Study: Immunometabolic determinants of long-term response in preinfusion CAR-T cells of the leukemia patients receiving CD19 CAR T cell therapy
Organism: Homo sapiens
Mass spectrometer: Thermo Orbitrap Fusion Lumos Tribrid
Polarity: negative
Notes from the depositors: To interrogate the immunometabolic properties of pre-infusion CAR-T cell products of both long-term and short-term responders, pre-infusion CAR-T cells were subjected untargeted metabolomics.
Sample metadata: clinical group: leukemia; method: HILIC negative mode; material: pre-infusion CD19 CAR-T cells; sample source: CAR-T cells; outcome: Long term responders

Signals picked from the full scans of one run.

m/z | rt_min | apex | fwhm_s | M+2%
231.028 | 5.71 | 2.9e4 | 3 | -
315.067 | 5.71 | 2.9e4 | 3 | -
238.913 | 5.71 | 2.8e4 | 5 | -
400.102 | 5.71 | 2.7e4 | 3 | -
195.114 | 5.71 | 2.7e4 | 12 | -
191.020 | 5.72 | 2.1e5 | 5 | -
137.941 | 5.72 | 1.3e5 | 16 | -
150.887 | 5.72 | 9.7e4 | 3 | -
256.822 | 5.72 | 8.7e4 | 5 | -
152.884 | 5.72 | 8.4e4 | 4 | -
258.819 | 5.72 | 7.7e4 | 6 | -
160.936 | 5.72 | 6.5e4 | 5 | -
210.842 | 5.72 | 5.7e4 | 3 | -
202.049 | 5.72 | 4.7e4 | 4 | -
134.900 | 5.72 | 4.6e4 | 5 | -
224.024 | 5.72 | 4.5e4 | 3 | -
202.473 | 5.72 | 4.5e4 | 9 | -
208.845 | 5.72 | 4.4e4 | 3 | -
284.775 | 5.72 | 4.3e4 | 3 | -
242.103 | 5.72 | 2.9e4 | 3 | -
513.179 | 5.72 | 2.7e4 | 3 | -
196.877 | 5.72 | 2.7e4 | 5 | -
115.004 | 5.73 | 3.0e5 | 35 | -
116.010 | 5.73 | 2.2e5 | 5 | -
253.827 | 5.73 | 6.0e4 | 6 | -
71.014 | 5.73 | 4.1e4 | 33 | -
232.854 | 5.73 | 3.3e4 | 6 | -
134.901 | 5.73 | 2.9e4 | 3 | -
213.113 | 5.73 | 2.8e4 | 65 | -
242.880 | 5.73 | 2.8e4 | 3 | -
263.889 | 5.74 | 6.8e4 | 6 | -
261.813 | 5.74 | 4.4e4 | 6 | -
266.924 | 5.74 | 3.4e4 | 3 | -
315.833 | 5.74 | 3.3e4 | 3 | -
290.969 | 5.74 | 3.1e4 | 4 | -
261.955 | 5.74 | 2.7e4 | 6 | -
130.996 | 5.74 | 1.5e5 | 6 | -
319.056 | 5.74 | 7.0e4 | 6 | -
282.984 | 5.74 | 3.5e4 | 9 | -
321.053 | 5.74 | 3.3e4 | 5 | -
97.965 | 5.74 | 3.0e4 | 10 | -
154.928 | 5.74 | 2.9e4 | 20 | -
128.999 | 5.75 | 1.9e5 | 8 | -
227.023 | 5.75 | 8.9e4 | 7 | -
317.059 | 5.75 | 5.2e4 | 4 | -
413.086 | 5.75 | 5.1e4 | 5 | -
507.116 | 5.75 | 4.7e4 | 5 | -
415.083 | 5.75 | 3.7e4 | 5 | -
411.089 | 5.75 | 3.6e4 | 6 | -
250.048 | 5.75 | 3.4e4 | 10 | -
335.797 | 5.76 | 5.7e4 | 3 | -
509.113 | 5.76 | 3.2e4 | 5 | -
287.976 | 5.77 | 3.2e4 | 5 | -
265.075 | 5.77 | 3.0e4 | 28 | -
133.052 | 5.77 | 2.9e4 | 9 | -
110.036 | 5.77 | 2.8e4 | 120 | -
72.993 | 5.78 | 3.0e5 | 86 | -
215.014 | 5.78 | 5.0e4 | 10 | -
120.017 | 5.78 | 4.0e4 | 14 | -
221.031 | 5.79 | 7.2e4 | 4 | -
263.940 | 5.79 | 5.9e4 | 6 | -
227.059 | 5.79 | 5.7e4 | 4 | -
212.928 | 5.79 | 5.4e4 | 11 | -
280.052 | 5.79 | 2.8e4 | 12 | -
115.040 | 5.80 | 2.7e5 | 33 | -
278.055 | 5.80 | 7.2e4 | 12 | -
148.991 | 5.80 | 3.8e4 | 5 | -
75.011 | 5.80 | 3.2e4 | 14 | -
336.899 | 5.81 | 5.7e4 | 9 | -
112.989 | 5.81 | 3.3e4 | 4 | -
312.909 | 5.81 | 3.0e4 | 19 | -
288.909 | 5.82 | 3.1e5 | 5 | -
209.934 | 5.82 | 1.9e5 | 21 | 39
252.979 | 5.82 | 1.4e5 | 5 | -
287.912 | 5.82 | 1.1e5 | 5 | -
272.883 | 5.82 | 8.0e4 | 13 | -
364.889 | 5.82 | 7.6e4 | 16 | 56
262.990 | 5.82 | 7.1e4 | 5 | -
268.901 | 5.82 | 5.5e4 | 5 | -
289.908 | 5.82 | 5.1e4 | 4 | -
113.989 | 5.82 | 4.4e4 | 67 | -
291.857 | 5.82 | 3.7e4 | 5 | -
251.981 | 5.82 | 3.5e4 | 5 | -
290.906 | 5.82 | 3.1e4 | 4 | -
197.093 | 5.82 | 2.7e4 | 35 | -
233.924 | 5.83 | 1.1e5 | 15 | -
242.078 | 5.83 | 9.0e4 | 9 | -
202.476 | 5.83 | 4.4e4 | 10 | -
255.881 | 5.83 | 3.4e4 | 5 | -
278.001 | 5.83 | 3.0e4 | 4 | -
243.968 | 5.83 | 4.4e4 | 12 | -
111.056 | 5.83 | 3.2e4 | 9 | -
109.041 | 5.85 | 5.4e4 | 81 | -
255.822 | 5.86 | 2.8e5 | 3 | -
257.819 | 5.86 | 2.6e5 | 3 | -
155.046 | 5.86 | 1.9e5 | 9 | -
259.816 | 5.86 | 8.8e4 | 3 | -
143.046 | 5.86 | 5.1e4 | 10 | -
201.077 | 5.86 | 4.9e4 | 19 | -
225.011 | 5.86 | 4.5e4 | 7 | -
